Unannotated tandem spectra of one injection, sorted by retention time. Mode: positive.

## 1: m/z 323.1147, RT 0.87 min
123.0588   8.8
130.9765   17.4
146.9754   8.8
148.9907   29.7
178.0001   10.5
189.0203   7.2
189.1232   8.1
194.0240   9.4
205.0158   9.3
207.0310   63.2
207.0881   9.3
208.0313   12.9
224.0354   26.2
233.0652   7.0
234.0521   8.8
265.0767   8.0
321.2552   8.1
323.1185   100.0

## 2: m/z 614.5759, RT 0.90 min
154.0762   100.0
173.0451   21.7
189.0262   12.4
190.0208   4.1
285.0380   14.0
311.0107   19.2
337.9353   20.3
345.0068   19.6
369.4213   27.5
389.0106   20.3
404.9653   14.0
437.2818   4.1
438.9193   10.6
451.0497   5.9
476.4885   26.2
516.1234   17.6
519.0092   18.5
547.5333   38.4

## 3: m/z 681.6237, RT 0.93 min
154.0743   100.0
173.0517   7.6
191.0606   11.9
209.0719   10.5
305.1468   4.2
307.1429   18.3
308.1436   9.1
547.5259   50.2
548.0287   23.4
548.5297   4.7
549.5175   5.0
556.5386   5.2
557.0353   10.7
565.9655   6.3
614.5635   6.3
614.6009   5.1
658.0714   4.3
677.9802   7.5

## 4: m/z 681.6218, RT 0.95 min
105.0379   5.3
154.0753   100.0
173.0522   10.4
191.0605   7.1
209.0680   8.4
268.9381   5.4
307.1410   34.9
307.1974   6.2
308.1461   7.6
310.1225   5.3
517.0262   6.9
543.9491   6.7
545.9566   7.0
547.5319   93.7
548.0212   22.6
556.5360   19.7
614.5826   12.1
615.0778   5.4

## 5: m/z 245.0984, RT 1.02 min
97.9099   2.9
125.0548   5.9
158.0247   17.0
181.8943   3.6
245.1017   100.0

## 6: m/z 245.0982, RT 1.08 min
119.0070   11.5
124.1601   1.9
178.0414   8.6
195.0522   9.1
209.0573   3.6
245.0988   100.0

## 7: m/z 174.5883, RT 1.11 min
105.0385   12.0
114.0441   9.5
117.0937   2.8
133.0179   2.4
151.0229   2.2
154.0749   100.0

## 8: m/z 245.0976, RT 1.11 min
138.0108   100.0
154.0753   63.0
174.0014   13.0
177.1926   18.5
222.0719   74.0
223.0759   56.8

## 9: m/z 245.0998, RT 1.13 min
112.0547   9.2
149.0582   5.6
191.0218   11.1
199.9465   2.1
205.1335   8.7
211.0585   11.3
219.0573   5.3
227.1264   8.1
245.0999   100.0

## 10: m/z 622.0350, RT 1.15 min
191.9562   20.0
229.9231   13.5
294.9466   20.2
323.1169   58.0
324.1189   36.0
331.0936   12.5
366.9677   19.3
369.1199   18.1
415.9680   16.0
416.9455   23.0
443.0619   16.0
449.9294   19.7
475.9992   14.6
477.9835   16.0
487.0073   13.7
521.0295   23.4
540.0424   22.5
622.0327   100.0

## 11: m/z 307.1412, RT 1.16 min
126.0846   3.0
173.0526   10.1
187.7788   3.0
209.0717   21.5
227.0310   3.0
270.1700   10.4
279.1077   14.5
281.0866   5.1
305.1242   14.3
305.1557   11.3
305.1906   2.9
307.1420   100.0

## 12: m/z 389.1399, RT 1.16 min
119.0292   5.7
158.9899   5.9
175.0785   6.8
177.0669   5.9
209.0819   6.0
215.0179   8.2
235.1072   16.7
237.0369   7.1
239.0551   5.3
255.0446   12.0
284.1410   8.7
291.1684   9.0
293.1173   6.1
293.1539   100.0
294.1559   18.3
295.0894   5.1
295.1595   5.5
299.1644   5.3

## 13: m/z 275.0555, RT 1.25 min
135.9514   41.9
140.9683   9.1
146.9941   48.0
158.0027   33.3
173.0512   68.7
193.0192   9.1
197.0753   19.2
199.0091   36.9
206.0155   29.8
207.0330   100.0
217.0126   86.9
233.0101   12.1
235.0283   39.9
248.9368   47.0
257.0344   93.9
257.0753   22.2
273.1686   41.4
275.0524   75.2

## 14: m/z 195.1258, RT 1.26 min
117.0904   25.7
133.0846   36.5
135.1015   100.0
137.0407   18.1
152.0973   11.3
156.9734   17.4
158.9731   19.7
176.9826   26.2
179.0906   23.2
195.1228   27.7

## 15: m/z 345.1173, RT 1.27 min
158.0952   11.4
173.0421   11.6
186.9846   15.0
189.0371   21.4
191.0557   21.9
207.0561   15.9
208.0538   12.5
209.0222   53.1
209.0704   60.5
227.0341   79.9
229.0286   24.6
246.0414   5.8
269.1215   15.8
307.1423   100.0
308.2305   8.3
343.1281   15.0
343.1768   9.1
345.1147   27.9

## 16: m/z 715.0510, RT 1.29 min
297.9119   34.0
352.9492   31.1
355.9349   24.4
374.8264   44.2
377.1443   48.7
378.1399   35.9
392.8354   29.8
410.8372   37.5
411.8456   25.6
428.8562   43.3
429.1390   22.4
447.8690   24.4
448.8568   29.2
493.0593   24.4
544.9749   24.4
580.9553   100.0
581.9559   76.9
623.9907   29.2

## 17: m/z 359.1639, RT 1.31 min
157.0840   100.0
195.0534   5.0
213.0574   4.1
220.0593   5.2
223.0473   20.3
235.1105   5.6
238.0733   5.0
239.0941   4.4
241.0693   5.1
242.0594   4.1
243.0045   4.7
291.1459   5.5
311.1342   11.7
326.0091   2.3
326.1615   2.5
357.1442   2.9
357.1900   3.9

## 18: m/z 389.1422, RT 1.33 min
137.0339   6.9
177.0625   7.4
179.1133   10.7
195.0763   27.5
215.0184   24.7
217.1161   12.6
222.9361   7.9
235.1110   18.1
253.1023   9.2
255.0499   32.3
275.1228   10.8
293.1546   100.0
293.2653   9.4
294.1581   15.9
342.2885   10.3
354.9418   9.2
372.8905   9.6
387.2378   17.2

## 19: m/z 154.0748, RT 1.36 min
87.0297   1.4
96.0339   4.1
105.0386   11.8
114.0435   7.0
115.0044   2.0
116.0485   0.8
118.0944   1.1
123.0534   0.9
125.0531   2.9
133.0165   3.6
134.0262   1.1
134.0589   7.1
135.1083   0.8
136.1034   1.7
137.0933   1.1
145.0694   1.9
151.0284   4.3
154.0744   100.0

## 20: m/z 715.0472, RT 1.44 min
256.1187   14.4
314.8611   12.7
350.8901   14.1
374.8138   22.4
387.8967   12.0
392.8305   25.8
410.8456   24.5
424.9535   12.3
428.8526   56.2
446.8691   15.5
446.9195   14.3
454.9664   16.3
466.9581   14.4
468.9519   12.2
554.0226   17.5
571.0105   14.7
580.9633   100.0
582.9519   21.6

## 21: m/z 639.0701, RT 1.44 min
238.8685   16.3
314.8487   16.5
332.8632   14.8
333.8741   17.6
334.8629   36.8
352.8643   35.5
354.8607   16.7
368.8904   23.6
369.8781   15.6
370.8904   34.5
370.9667   17.1
371.0099   14.8
386.9004   22.3
410.0091   15.2
484.9747   17.8
504.9800   100.0
505.9789   19.7
506.9743   16.1

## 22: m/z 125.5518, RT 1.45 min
99.0049   100.0
107.9726   79.6
114.0428   70.4
120.9811   81.3

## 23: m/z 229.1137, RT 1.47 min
118.0887   18.6
130.9761   15.1
162.0610   40.4
162.9763   2.4
168.9285   18.2
171.0112   17.5
183.1124   25.2
183.1629   19.3
207.0329   17.8
208.0469   11.8
211.1065   13.4
229.1170   100.0

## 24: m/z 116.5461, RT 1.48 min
80.9963   8.4
114.0426   100.0

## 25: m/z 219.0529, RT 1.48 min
96.0346   10.3
101.0609   3.5
105.0367   9.8
114.0479   4.4
125.0547   9.7
133.0327   3.1
134.0599   3.8
136.9398   4.4
145.0253   4.7
154.0762   100.0
167.0266   3.5
189.0409   3.0
191.0545   7.2
197.0895   3.1
199.0864   4.8
209.0694   17.2
210.0717   4.3
219.0549   33.8

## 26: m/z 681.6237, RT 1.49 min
154.0753   100.0
156.0744   9.8
191.0606   6.6
207.0506   6.0
209.0718   12.5
307.1445   34.7
308.1513   6.2
429.3846   6.1
507.5089   5.8
547.5316   97.6
548.0287   37.8
548.5269   12.4
556.5344   15.0
557.0336   6.0
557.0640   8.2
614.5667   14.3
615.0797   5.6
615.1081   5.9

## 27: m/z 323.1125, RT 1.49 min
115.0774   17.7
130.9756   33.1
148.9899   26.4
153.0661   3.7
186.9997   28.8
188.0169   15.6
205.0166   40.2
207.0318   91.7
208.0362   19.7
219.0493   10.1
222.1722   7.3
251.0831   11.8
251.9980   15.4
277.0950   75.1
279.0630   16.2
295.1103   9.9
321.1591   13.2
323.1154   100.0

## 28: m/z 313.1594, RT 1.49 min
116.0513   5.7
137.0378   5.4
139.0343   15.0
149.1367   5.9
177.0664   4.8
179.0648   8.7
180.0680   6.7
195.0784   5.3
211.2451   6.8
215.0339   9.4
223.1170   6.0
235.1120   7.0
284.1861   5.2
293.1537   100.0
294.1531   14.8
294.1832   5.3
295.8945   9.8
313.1556   10.9

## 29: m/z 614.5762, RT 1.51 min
123.0443   9.3
154.0742   100.0
155.0772   27.5
156.0653   11.7
169.0393   10.8
205.0271   14.6
246.9166   10.9
289.0330   10.2
307.1438   29.4
326.9684   10.7
436.9754   10.9
460.9737   10.5
469.9829   10.2
493.0481   11.4
508.5414   10.9
547.5356   79.7
548.0312   28.1
556.5343   8.4

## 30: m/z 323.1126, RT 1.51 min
89.0562   14.7
133.0992   12.3
166.9973   11.0
187.0051   13.5
189.0404   14.7
207.0344   26.3
207.0522   23.8
209.0701   11.0
224.0135   10.7
225.0541   13.8
233.0602   13.8
247.0589   11.7
272.8851   14.7
277.0967   100.0
277.2014   14.5
278.0985   11.4
295.1139   29.1
323.1138   56.2

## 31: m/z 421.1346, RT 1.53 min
125.0579   8.0
157.0806   8.3
173.0545   9.8
189.0384   6.5
191.0583   12.6
193.0553   23.1
209.0662   12.3
210.0885   7.8
211.0643   40.2
241.0354   32.8
259.0464   18.1
287.0051   7.2
287.0508   12.9
305.0497   100.0
306.0574   11.9
307.1385   12.6
308.1466   12.5
421.1344   44.1

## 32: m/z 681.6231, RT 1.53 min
154.0754   95.6
173.0464   10.2
189.0437   5.4
191.0600   30.7
209.0667   15.7
221.1229   5.1
307.1453   20.8
368.0701   7.0
395.9354   5.5
429.9373   5.2
431.9048   7.6
547.5278   100.0
548.0297   17.5
556.5329   20.1
568.9665   5.3
614.5875   17.8
615.0807   11.9
677.9589   7.6

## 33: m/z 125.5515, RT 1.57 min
89.9621   44.5
96.0305   62.2
105.0402   45.6
106.9986   54.4
114.0420   100.0
114.0628   58.0
115.0073   25.9
116.9930   11.4

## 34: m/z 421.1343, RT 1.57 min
157.0814   31.3
191.0603   36.8
193.0579   26.7
207.0292   13.7
209.0730   23.7
211.0654   76.8
212.0620   10.3
241.0367   46.9
259.0460   22.7
287.0393   35.7
288.0490   11.2
303.0865   11.8
305.0491   100.0
306.0519   18.1
307.1453   15.6
308.1467   15.5
333.0710   8.4
421.1301   35.7

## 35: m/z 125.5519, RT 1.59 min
80.9917   63.9
89.9643   51.3
96.0322   93.2
105.0371   100.0
105.0475   96.6
109.0636   74.8

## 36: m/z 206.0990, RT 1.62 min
134.0578   27.6
139.0487   100.0
148.0581   91.3
152.9513   33.3
154.0731   26.1
189.0377   26.4

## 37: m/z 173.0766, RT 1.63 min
96.0316   9.7
105.0418   11.8
114.0407   9.7
115.0119   7.4
116.0472   10.8
125.0511   9.8
131.0336   2.9
133.9767   8.7
143.9798   9.5
151.0296   14.0
154.0754   100.0
163.0793   10.5
171.0241   3.4
173.0746   80.3

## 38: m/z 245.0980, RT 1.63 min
137.9641   24.4
172.9668   21.3
185.9831   16.8
245.0990   100.0

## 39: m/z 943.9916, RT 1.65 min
540.7394   11.2
610.8501   13.0
640.7980   8.4
675.7203   12.4
748.8553   5.4
798.2866   3.6
832.4952   6.6
925.7607   9.2
943.9935   100.0

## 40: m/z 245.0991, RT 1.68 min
113.9610   10.7
180.1675   5.0
203.0713   8.0
227.1231   6.0
229.1263   15.9
245.0995   100.0

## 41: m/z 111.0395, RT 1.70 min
88.0220   100.0
91.9043   8.6
92.9862   56.2
97.0246   35.2

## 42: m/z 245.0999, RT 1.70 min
98.8803   2.3
105.0363   10.1
173.0575   6.0
245.0980   100.0

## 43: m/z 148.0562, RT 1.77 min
86.9244   11.2
115.0034   79.5
119.9983   70.8
139.0511   100.0
148.0592   94.4

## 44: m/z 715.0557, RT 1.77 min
187.0809   21.4
254.0180   32.7
333.8748   21.6
368.8890   21.2
370.9674   21.0
407.0118   21.8
410.8468   35.6
411.8492   37.6
428.8585   23.3
446.8639   41.2
464.8672   43.4
466.9586   37.6
467.9502   18.1
482.8848   40.5
484.9594   19.1
580.9634   100.0
581.0989   29.2
581.9661   21.4

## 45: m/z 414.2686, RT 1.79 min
157.0800   10.4
176.1247   9.0
202.1458   13.2
220.1477   4.8
251.0817   10.2
264.1786   8.6
273.9637   11.2
279.0913   13.2
290.1865   10.1
308.2063   29.4
309.2177   9.7
310.8808   2.2
352.2327   13.7
366.0087   12.2
369.2602   10.8
397.8652   11.9
412.1851   14.4
414.2711   100.0

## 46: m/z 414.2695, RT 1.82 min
157.0797   4.5
158.1144   5.2
209.0717   5.0
245.0529   4.6
246.1729   4.0
247.1688   5.1
264.1798   9.1
265.1859   7.1
279.1112   4.3
291.1971   5.5
293.0210   4.0
300.8839   4.6
308.2169   8.5
323.1343   4.4
352.2413   11.7
379.1397   4.9
397.2321   5.7
414.2699   100.0

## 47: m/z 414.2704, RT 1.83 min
114.0894   5.2
214.9916   7.9
220.1566   16.4
237.1089   6.1
264.1466   5.0
264.1793   8.4
291.2039   4.0
308.2032   14.4
309.2067   11.4
316.1368   4.3
323.1174   5.9
341.3985   5.7
349.0277   4.6
352.2336   18.3
377.1051   5.1
386.3102   6.5
396.2421   5.8
414.2712   100.0

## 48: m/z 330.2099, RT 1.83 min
93.0411   2.4
101.0599   19.8
133.0882   14.8
145.0844   10.5
145.1107   12.4
149.0600   7.8
158.0899   12.7
194.0551   9.8
198.7812   2.4
211.7629   2.4
225.1335   8.4
251.1798   14.1
278.9571   3.1
293.1676   8.6
311.1970   14.8
313.1876   100.0
314.1813   12.4
314.2321   11.7

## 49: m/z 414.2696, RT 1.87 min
133.0858   0.9
176.1322   1.4
183.1161   1.0
220.1521   6.9
259.0411   1.0
264.1798   10.1
265.1783   1.0
278.0825   0.8
279.0711   1.1
290.1973   1.6
298.9240   0.7
308.2065   10.5
309.2070   0.8
314.6861   1.2
352.2314   7.5
353.2315   1.9
396.2548   2.3
414.2687   100.0

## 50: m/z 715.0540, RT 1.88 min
350.8720   16.1
370.8875   19.0
388.9861   21.9
392.8229   26.1
407.0049   18.5
428.8535   33.0
446.8629   14.5
465.8759   15.4
466.9694   36.2
485.9757   17.0
502.9807   18.7
515.2537   18.0
562.9481   31.2
564.9463   17.5
580.0591   16.7
580.9552   100.0
582.9640   35.7
620.9888   15.6

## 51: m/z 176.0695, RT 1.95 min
117.0882   4.4
118.9999   2.4
132.0431   5.3
145.0168   5.1
145.0501   8.7
153.0234   4.7
154.0548   9.8
154.0726   6.2
155.1089   1.2
158.9688   6.2
159.9703   11.4
163.0252   5.1
176.0694   100.0

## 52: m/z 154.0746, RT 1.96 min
87.0254   2.3
105.0391   11.4
106.9889   0.9
114.0457   2.1
115.0070   2.3
116.0513   1.7
119.0989   1.4
125.0519   3.7
133.0183   3.5
134.0576   5.1
136.1078   2.8
137.1037   1.0
144.0250   1.5
145.9889   1.2
151.0248   1.5
154.0747   100.0

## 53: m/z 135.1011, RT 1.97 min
91.0556   21.4
99.0797   23.5
117.0911   100.0
118.0943   19.9
135.0999   91.7

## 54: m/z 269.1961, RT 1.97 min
117.0883   34.2
117.1503   4.0
135.1017   100.0
135.1238   16.6
136.1066   25.4
156.1363   12.6
157.0834   11.8
192.9661   2.0
195.1192   9.7
203.0470   17.9
216.9319   11.4
220.8357   3.1
223.1495   10.1
227.0299   7.5
234.9482   9.4
237.9307   11.3
254.1433   5.2

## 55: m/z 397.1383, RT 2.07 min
133.0199   5.9
165.0562   7.9
172.0596   5.2
189.0420   6.0
209.0709   6.3
210.0781   5.9
219.0530   10.6
235.0680   4.5
263.0380   4.8
263.0790   13.7
279.0818   8.6
281.0908   8.1
289.0973   5.0
307.1070   9.9
307.1492   9.2
351.1329   100.0
352.1328   24.7
353.1321   6.8

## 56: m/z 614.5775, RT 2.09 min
154.0720   100.0
167.1235   25.3
171.0464   28.4
189.0423   38.3
209.0646   27.1
236.9621   24.7
279.1169   35.2
303.0965   25.0
307.1396   82.4
427.0102   25.3
453.9511   24.7
459.9439   34.3
467.0535   24.7
503.0524   34.0
520.1334   29.9
547.5244   75.9
548.0283   50.3
556.5244   45.4

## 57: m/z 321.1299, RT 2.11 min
109.0255   3.1
130.9795   2.9
191.0576   6.6
204.9396   0.8
207.0342   10.4
224.8923   3.4
239.7737   0.7
251.0777   2.8
274.9098   3.1
275.9125   2.2
281.8235   0.7
293.0174   2.6
294.1571   4.3
303.1175   1.4
303.1612   2.7
308.0868   0.7
319.1382   2.9
321.1309   100.0

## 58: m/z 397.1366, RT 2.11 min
144.9629   7.0
163.0292   5.8
191.0590   5.3
200.0100   5.9
206.1580   7.0
219.1528   6.4
261.0730   6.1
281.0829   8.0
283.1782   8.2
307.1450   6.2
318.9716   6.6
347.2010   5.3
351.0902   11.1
351.1353   100.0
352.1399   12.4
353.1193   6.0
356.9364   6.9
381.1763   7.5

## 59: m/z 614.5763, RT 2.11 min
154.0736   48.7
155.0778   17.0
171.0401   9.5
191.0558   19.7
219.0585   9.4
224.9318   15.2
227.0373   9.7
289.0000   10.4
307.1340   19.9
388.9837   9.4
428.4159   11.6
447.4924   11.7
449.8959   14.6
457.9460   9.9
547.5262   100.0
548.0267   35.0
557.0296   27.4
568.8563   11.0

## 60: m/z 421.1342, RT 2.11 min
173.0500   8.3
175.0568   7.1
185.0786   9.9
191.0598   28.6
193.0552   58.3
209.0720   12.8
211.0608   25.2
241.0330   8.3
245.1008   5.4
287.0431   17.3
291.0986   8.2
303.0951   6.5
305.0500   100.0
306.0518   30.5
307.0200   6.5
307.1314   12.5
327.0762   6.1
335.2638   8.2

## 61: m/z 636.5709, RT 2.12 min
176.0666   61.9
193.0367   15.7
273.1492   14.5
292.1685   18.0
310.9121   13.9
313.0012   21.9
316.8540   20.3
331.0201   23.2
370.8287   17.2
370.8840   71.6
381.0014   16.8
388.8897   70.0
408.9795   29.2
426.9877   19.5
446.1138   14.1
449.9295   19.0
486.9595   15.5
504.9715   100.0

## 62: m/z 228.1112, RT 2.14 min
123.0436   10.9
139.0554   17.4
161.0639   100.0
162.0622   10.7
163.0596   3.4
205.0121   6.2
207.0538   7.6
209.9454   4.5

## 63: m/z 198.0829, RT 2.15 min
113.0367   1.6
123.0381   1.9
131.0015   1.3
132.0438   1.6
141.0474   3.4
145.0104   1.6
146.0866   2.1
154.0568   15.1
155.0555   1.0
157.0839   2.8
164.0269   1.8
167.0636   3.9
174.9708   1.6
175.0270   3.4
176.0704   33.4
181.0332   1.7
198.0825   100.0

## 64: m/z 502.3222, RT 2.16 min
96.0835   2.7
158.1140   3.1
174.1091   3.1
185.9550   2.5
207.0553   2.7
220.1587   3.5
264.1797   3.4
269.9163   3.1
282.0349   2.3
308.2092   9.9
320.9144   2.4
352.2295   8.5
352.8805   2.4
353.2392   3.3
367.0854   2.6
387.0526   2.6
396.2592   14.3
502.3221   100.0

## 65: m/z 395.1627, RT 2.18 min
143.0849   3.3
183.9476   3.2
219.0511   3.1
228.1260   3.8
233.0647   3.4
235.0513   2.8
251.0748   3.0
263.0451   3.8
263.0711   2.8
288.0531   5.9
289.1031   2.9
307.1099   12.4
309.1169   2.8
351.1324   4.5
352.1355   4.4
378.8737   4.0
393.2221   3.6
395.1662   100.0

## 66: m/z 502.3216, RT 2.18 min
157.0811   2.7
157.1149   2.0
191.0583   2.1
192.0343   1.4
220.1543   2.6
246.1699   2.3
264.1789   2.7
266.1832   1.5
290.1955   4.8
308.2059   15.6
309.2140   3.0
352.2309   11.2
353.2343   3.3
396.2550   10.6
397.2593   2.9
442.2965   1.6
499.2958   1.7
502.3213   100.0

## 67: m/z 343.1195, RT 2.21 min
112.9900   10.2
134.0878   14.0
173.0458   10.0
190.0426   12.8
191.0578   18.5
198.0849   20.5
209.0711   23.1
209.0912   12.4
227.0349   54.4
227.1277   10.9
229.0365   27.5
245.0463   9.6
246.0491   11.7
269.0978   11.9
299.0848   10.5
307.1442   100.0
308.1470   9.0
343.1190   67.4

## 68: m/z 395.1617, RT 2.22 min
185.0780   5.9
213.1542   4.2
219.0524   3.1
237.0803   3.0
243.0603   4.0
245.0768   5.2
261.0580   3.7
263.0830   5.2
269.1668   3.5
279.0785   3.3
279.1177   3.0
307.1550   6.0
326.1156   11.8
334.7830   3.3
344.2049   3.4
351.1289   11.3
393.1743   7.5
395.1664   100.0

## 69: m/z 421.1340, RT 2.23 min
133.0140   8.7
154.0828   10.0
173.0480   24.0
193.0552   21.3
209.0710   16.0
211.0682   54.2
217.9769   8.2
244.9839   10.7
286.1716   7.8
287.0453   26.9
289.0942   8.2
293.1126   7.6
305.0527   100.0
307.1386   47.9
311.9954   9.9
324.1347   9.7
336.0648   13.2
421.1291   35.2

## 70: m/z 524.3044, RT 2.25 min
135.0230   4.6
215.0511   5.2
319.0645   5.6
335.9860   5.0
348.9879   5.7
371.0507   5.4
395.1650   4.0
397.9927   6.0
407.9592   4.2
418.9750   4.1
419.4489   4.0
437.9807   5.9
453.1252   5.4
464.5241   4.1
489.9092   4.3
508.4975   4.8
509.2403   20.8
524.3081   100.0

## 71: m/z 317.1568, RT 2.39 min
149.0591   26.2
185.1568   12.8
189.0728   16.7
209.0674   6.4
215.1344   14.9
220.0931   17.4
242.2793   2.7
265.9084   16.1
271.0937   9.5
283.1172   11.5
315.1686   16.7
317.1567   100.0

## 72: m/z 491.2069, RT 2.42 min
204.0741   3.4
237.0758   3.4
295.9706   3.6
336.0685   3.4
347.1802   5.6
357.1410   4.9
373.9729   4.0
423.2194   100.0
424.2251   13.7
425.2303   3.2
435.4553   3.2
443.1828   7.6
445.2007   78.8
445.2865   6.4
446.2035   19.8
455.1512   3.5
460.8070   3.4
488.3312   4.4

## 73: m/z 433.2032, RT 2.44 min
133.0822   12.8
134.0897   6.7
177.1067   14.6
193.0575   8.4
263.1355   8.8
268.8535   6.8
274.1469   7.7
284.0499   7.1
318.0239   5.9
319.0313   7.0
324.1349   7.9
340.8176   6.4
350.8554   6.8
371.2282   28.8
373.2289   5.8
389.0092   8.2
395.1961   10.6
433.2068   100.0

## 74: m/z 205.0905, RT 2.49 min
117.0401   10.5
149.0598   9.7
152.0599   11.1
154.0766   16.0
161.0607   19.4
171.2204   3.7
174.0686   16.3
183.0775   31.7
188.9805   7.8
189.0403   10.3
197.2387   1.5
205.0881   100.0

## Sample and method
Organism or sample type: Homo sapiens
MS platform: maXis
This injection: material: facial skin swab; clinical group: healthy; extract: ethanol-water 1:1; method: C18 reverse phase, ESI positive, maXis
Data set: Shiseido skin samples
Accession: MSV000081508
